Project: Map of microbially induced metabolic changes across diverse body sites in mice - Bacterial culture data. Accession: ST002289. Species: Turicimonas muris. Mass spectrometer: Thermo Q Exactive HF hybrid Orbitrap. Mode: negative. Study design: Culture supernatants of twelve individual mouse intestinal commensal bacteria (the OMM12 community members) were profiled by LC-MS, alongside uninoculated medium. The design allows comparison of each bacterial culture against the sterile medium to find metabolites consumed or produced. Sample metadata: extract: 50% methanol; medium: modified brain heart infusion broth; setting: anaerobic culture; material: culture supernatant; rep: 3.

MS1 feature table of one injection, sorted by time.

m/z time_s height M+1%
192.928 431 4.1e4 -
400.086 431 1.7e4 -
102.948 432 1.0e5 -
364.186 432 2.8e4 20
157.869 432 2.2e4 -
180.875 432 1.9e4 -
112.995 432 1.4e4 -
90.009 432 1.2e4 -
180.878 434 1.1e5 -
112.963 434 8.1e4 -
331.103 434 5.8e4 -
188.932 434 5.4e4 -
351.041 434 5.3e4 15
261.123 434 4.1e4 16
144.943 434 2.9e4 -
299.027 434 1.6e4 -
399.090 434 1.5e4 -
286.103 434 1.1e4 -
159.869 435 9.6e4 -
249.807 435 6.5e4 -
419.028 435 2.2e4 -
113.008 435 2.1e4 -
185.056 435 2.0e4 -
305.035 435 1.6e4 -
320.160 435 1.5e4 -
68.014 435 1.3e4 -
402.116 436 3.2e4 -
384.173 436 1.5e4 -
316.186 436 7.1e4 14
277.118 436 2.1e4 -
112.995 436 1.2e4 -
105.989 437 6.4e4 -
316.737 437 4.7e4 -
521.184 437 4.1e4 24
226.799 437 3.0e4 -
318.736 437 2.4e4 -
311.048 438 4.0e4 15
431.228 438 2.8e4 22
391.197 438 2.2e4 -
333.030 438 1.9e4 -
357.213 438 1.4e4 -
265.043 438 1.3e4 -
85.999 439 1.2e4 -
331.103 440 6.7e4 -
372.212 440 3.8e4 14
354.163 440 3.6e4 14
300.134 440 1.9e4 -
112.963 441 5.2e4 -
430.027 441 1.3e4 -
318.148 441 1.2e4 -
113.007 442 4.5e4 -
303.095 443 6.1e4 11
299.121 443 3.9e4 14
146.082 443 3.4e4 -
333.074 443 2.0e4 -
329.988 443 2.0e4 -
272.160 443 1.8e4 -
342.177 443 1.5e4 -
219.076 443 1.3e4 -
378.165 443 1.2e4 -
279.134 444 1.1e5 18
255.131 444 4.6e4 8
252.045 444 1.9e4 -
347.121 444 1.7e4 -
406.196 444 1.3e4 -
228.084 444 1.3e4 -
257.161 444 1.2e4 -
287.955 444 1.2e4 -
84.990 445 7.1e4 -
383.121 445 7.1e4 21
455.100 445 5.3e4 -
325.995 445 5.2e4 13
332.014 445 5.1e4 14
384.027 445 4.9e4 11
135.970 445 4.1e4 -
179.055 445 3.5e4 -
270.035 445 2.3e4 -
238.024 445 2.2e4 -
400.001 445 1.7e4 -
348.158 445 1.7e4 -
140.985 445 1.6e4 -
142.981 445 1.5e4 -
533.158 445 1.4e4 -
560.273 445 1.4e4 24
452.014 445 1.4e4 -
347.977 445 1.4e4 -
303.166 445 1.3e4 -
274.118 445 1.2e4 -
286.956 445 1.2e4 -
306.011 445 1.2e4 -
163.039 445 1.2e4 -
451.108 445 1.1e4 -
465.171 445 4.9e4 -
202.048 445 1.9e4 -
289.955 445 1.6e4 -
156.063 445 1.4e4 -
320.160 446 9.6e4 18
103.003 446 1.3e4 -
388.147 446 1.2e4 -
341.107 447 7.8e4 12
161.045 447 7.1e4 -
343.128 447 1.3e4 -
398.189 448 3.1e4 -
350.170 448 2.4e4 20
286.103 448 2.1e4 -
401.239 448 1.4e4 -
84.009 448 1.8e4 -
184.072 448 1.8e4 -
297.144 448 1.3e4 -
595.271 449 2.2e4 27
587.266 449 2.0e4 24
358.197 450 3.2e4 -
545.280 450 1.6e4 -
265.118 451 1.2e5 14
136.862 451 4.8e4 -
213.123 451 3.6e4 10
153.031 451 3.3e4 -
136.861 451 1.7e4 -
333.105 451 1.2e4 -
401.128 451 1.1e5 13
134.864 451 1.1e5 -
159.869 451 8.0e4 -
749.348 451 3.8e4 -
249.807 451 3.6e4 -
331.205 451 3.4e4 -
245.095 451 2.6e4 11
469.115 451 1.1e4 -
134.865 452 7.7e4 -
373.004 452 6.2e4 -
111.020 452 3.5e4 -
457.192 452 1.5e4 -
332.099 453 9.6e4 4
372.212 453 3.7e4 -
304.132 453 2.8e4 -
117.019 453 1.8e4 -
123.911 453 1.2e4 -
166.053 454 8.5e4 -
105.960 454 3.8e4 -
328.044 455 1.2e5 9
112.963 455 4.7e4 -
291.145 455 3.9e4 15
337.150 455 3.7e4 19
210.124 455 1.8e4 -
344.181 455 1.7e4 -
298.176 455 1.3e4 -
284.098 455 4.2e4 -
396.031 455 1.9e4 -
392.181 455 1.4e4 -
134.047 455 1.2e4 -
249.807 456 6.3e4 -
193.072 456 4.0e4 -
112.963 456 2.5e4 -
561.276 457 1.7e4 -
113.007 458 4.6e4 -
520.908 458 2.1e4 -
333.105 458 1.4e4 -
265.118 458 9.0e4 14
384.933 458 8.2e4 6
112.963 458 6.3e4 -
452.921 458 4.0e4 -
372.212 458 2.7e4 -
210.087 458 2.7e4 -
400.907 458 2.3e4 -
468.894 458 1.7e4 -
470.223 458 1.7e4 22
429.233 458 1.5e4 -
409.244 458 1.4e4 26
588.895 458 1.3e4 -
112.977 458 1.2e4 -
272.160 459 8.3e4 11
184.072 459 2.7e4 -
340.147 459 1.5e4 -
611.265 459 1.2e4 -
591.237 459 1.2e4 31
523.250 460 8.8e4 23
553.228 460 8.5e4 30
516.247 460 8.1e4 22
113.007 460 6.5e4 -
628.261 460 3.3e4 29
586.285 460 1.9e4 32
348.158 460 1.3e4 -
621.215 460 1.2e4 34
318.155 460 1.1e4 -
257.077 461 5.8e4 11
114.055 461 2.0e4 -
182.042 461 1.3e4 -
350.170 461 1.2e4 -
112.963 461 6.0e4 -
401.238 461 2.1e4 18
286.092 462 4.3e4 11
226.130 462 3.8e4 -
357.213 462 3.5e4 16
302.171 462 2.9e4 15
94.990 462 1.3e4 -
629.327 462 1.2e4 35
274.118 463 4.9e4 15
323.082 463 3.6e4 11
371.228 463 1.5e4 -
387.223 463 1.4e4 -
391.069 463 1.4e4 -
401.128 464 4.3e4 16
657.322 464 3.7e4 35
344.181 464 2.6e4 16
447.223 464 2.1e4 21
397.205 464 1.4e4 -
271.069 464 1.2e4 -
188.105 464 1.2e4 -
156.077 464 6.3e4 -
287.067 464 1.7e4 -
618.257 464 1.1e4 34
215.066 465 7.5e4 7
284.160 465 6.4e4 13
289.079 465 5.8e4 14
461.271 465 4.8e4 19
359.132 465 1.4e4 -
357.066 465 1.1e4 -
470.187 466 4.1e4 21
588.195 466 3.9e4 24
228.098 466 3.2e4 13
328.186 466 2.9e4 23
312.116 466 2.8e4 -
353.092 466 2.3e4 -
292.129 466 1.2e4 -
277.118 467 9.7e4 13
243.061 467 5.3e4 8
309.132 467 3.7e4 10
358.171 467 2.6e4 -
473.205 467 2.5e4 -
363.187 467 2.5e4 15
193.072 467 2.1e4 -
505.297 467 2.1e4 -
401.067 467 2.1e4 -
243.145 467 1.9e4 -
491.281 467 1.8e4 20
237.098 467 1.7e4 -
367.108 467 1.6e4 -
332.138 467 1.5e4 -
345.105 467 1.3e4 -
331.106 467 1.1e5 -
123.911 467 2.0e4 -
523.213 467 1.4e4 27
380.181 467 1.2e4 -
258.144 468 1.1e5 12
358.197 468 8.8e4 13
363.177 468 7.6e4 18
272.160 468 3.9e4 -
409.182 468 3.3e4 15
615.312 468 2.2e4 38
319.089 468 1.9e4 -
326.132 468 1.2e4 -
511.215 469 1.6e4 27
278.113 470 4.2e4 -
383.228 470 2.3e4 23
304.129 470 2.2e4 17
287.067 470 9.0e4 9
357.213 470 2.8e4 -
384.173 470 2.5e4 -
366.163 470 2.4e4 -
173.092 470 2.3e4 -
427.215 470 1.1e4 -
323.082 471 4.5e4 10
271.069 471 2.4e4 -
188.105 471 2.3e4 -
314.134 471 2.2e4 18
143.118 471 2.0e4 -
358.124 471 1.8e4 -
215.103 471 1.4e4 -
397.205 471 1.3e4 -
391.069 471 1.2e4 -
161.045 472 7.2e4 5
551.317 472 5.6e4 29
455.100 472 5.1e4 -
101.024 472 1.3e4 -
179.055 473 2.7e4 -
540.229 473 1.1e4 -
226.801 473 5.0e4 -
121.913 473 4.5e4 -
373.207 473 1.6e4 -
390.213 473 1.3e4 -
445.210 474 3.9e4 25
336.155 474 2.0e4 -
123.911 474 2.0e4 -
316.132 474 1.6e4 -
531.258 474 1.6e4 -
415.218 474 1.6e4 -
281.110 475 6.8e4 -
113.008 475 3.4e4 -
315.166 475 1.4e4 -
349.098 475 1.1e4 -
643.310 476 6.4e4 28
331.103 476 5.9e4 -
292.129 476 3.3e4 -
316.113 476 2.6e4 -
356.181 476 2.6e4 13
486.255 476 1.7e4 -
317.077 476 1.6e4 -
384.187 476 1.5e4 -
387.223 476 1.3e4 -
512.270 476 5.6e4 26
324.080 476 3.3e4 -
273.087 476 1.7e4 21
421.207 476 1.2e4 -
100.905 476 1.1e4 -
327.129 476 1.1e4 -
293.113 477 1.2e5 11
136.862 477 5.4e4 -
468.280 477 4.3e4 20
343.197 477 2.4e4 -
346.142 477 2.0e4 -
644.339 477 1.9e4 36
444.244 477 1.1e4 -
134.865 478 8.9e4 -
270.145 478 6.1e4 11
319.090 478 2.1e4 -
136.861 478 1.8e4 -
228.797 478 1.8e4 -
326.132 478 1.7e4 -
576.232 478 1.4e4 -
370.158 478 1.1e4 -
400.218 479 5.7e4 17
206.102 479 4.7e4 9
260.103 479 3.1e4 -
98.906 479 2.2e4 -
320.127 479 2.2e4 -
408.080 479 1.6e4 -
146.082 479 1.3e4 -
696.391 479 1.2e4 36
687.417 480 5.8e4 39
626.313 480 5.3e4 -
314.171 480 4.1e4 15
378.176 480 3.9e4 -
212.114 480 2.0e4 -
129.103 480 2.0e4 -
344.181 480 3.8e4 22
98.971 480 3.5e4 -
314.132 480 2.9e4 -
400.168 480 2.0e4 -
322.139 480 1.7e4 -
349.097 480 1.5e4 -
284.160 481 2.9e4 -
254.025 481 2.2e4 -
672.234 481 1.8e4 -
74.024 482 1.0e5 -
230.113 482 7.8e4 -
602.281 482 6.4e4 33
358.158 482 5.0e4 16
290.113 482 4.3e4 -
230.063 482 3.0e4 -
386.119 482 2.2e4 -
413.239 482 1.7e4 21
484.275 482 1.5e4 28
352.147 482 1.5e4 -
219.123 482 1.5e4 -
158.043 482 1.4e4 -
515.207 482 1.4e4 -
260.093 482 1.3e4 -
202.011 482 1.3e4 -
256.140 482 1.2e4 -
363.176 482 1.2e4 -
72.009 482 1.1e4 -
217.059 482 1.1e4 -
426.123 482 1.1e5 17
341.107 482 1.0e5 11
343.197 482 7.0e4 -
377.084 482 6.4e4 16
559.233 482 6.1e4 26
385.207 482 6.0e4 17
430.154 482 5.5e4 -
431.138 482 5.2e4 17
630.296 482 5.2e4 -
357.213 482 3.8e4 18
156.027 482 3.2e4 -
315.166 482 3.1e4 -
193.072 482 3.1e4 -
523.087 482 2.8e4 -
400.090 482 2.4e4 -
471.073 482 2.2e4 -
229.079 482 1.9e4 -
331.140 482 1.7e4 -
528.152 482 1.7e4 -
469.019 482 1.6e4 -
273.051 482 1.2e4 -
342.140 482 1.2e4 -
223.083 483 7.8e4 10
327.116 483 7.7e4 15
397.218 483 5.7e4 -
271.090 483 4.4e4 -
718.373 483 3.6e4 30
341.181 483 3.4e4 18
290.087 483 2.4e4 -
374.174 483 2.0e4 21
349.100 483 1.3e4 -
401.202 483 1.3e4 -
303.174 483 1.2e4 -
278.113 484 5.7e4 -
557.274 484 2.3e4 26
265.093 484 1.9e4 -
476.150 484 1.2e4 -
292.129 485 1.1e5 -
262.085 485 9.1e4 -
